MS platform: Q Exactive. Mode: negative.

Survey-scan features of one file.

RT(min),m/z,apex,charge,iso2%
0.16,166.055,4.7e5,-,-
0.16,272.884,3.8e5,-,-
0.16,195.906,1.7e5,-,-
0.21,147.030,9.3e4,-,-
0.39,279.234,4.9e5,-,-
0.39,281.249,4.3e5,1,-
0.39,135.945,2.5e5,-,-
0.42,166.055,4.7e5,-,-
0.45,129.020,2.3e5,-,-
0.52,99.009,2.0e5,-,-
0.55,129.020,2.7e5,-,-
0.63,166.055,4.9e5,-,-
0.68,121.030,1.7e5,-,-
0.83,166.055,4.9e5,-,-
1.07,166.055,4.9e5,-,-
1.12,135.945,2.1e5,-,-
1.27,135.945,2.0e5,-,-
1.43,747.523,2.2e5,-,-
1.43,865.511,9.6e4,1,-
1.43,819.525,7.6e4,1,-
1.43,867.525,6.1e4,1,-
1.43,773.541,5.3e4,-,-
1.43,841.512,5.0e4,-,-
1.46,883.543,3.9e5,1,-
1.46,810.536,2.4e5,1,-
1.46,786.537,1.8e5,1,-
1.46,836.553,1.7e5,1,-
1.46,760.521,1.6e5,1,32
1.46,834.535,1.5e5,1,-
1.46,838.570,1.4e5,1,21
1.46,98.398,9.8e4,-,-
1.46,812.551,9.8e4,1,-
1.46,857.527,9.0e4,1,-
1.46,776.566,8.3e4,1,-
1.46,775.558,7.5e4,-,-
1.46,774.547,6.3e4,-,-
1.46,863.573,6.2e4,1,-
1.46,393.770,5.3e4,2,-
1.46,98.510,5.1e4,-,-
1.47,484.307,2.5e5,1,5
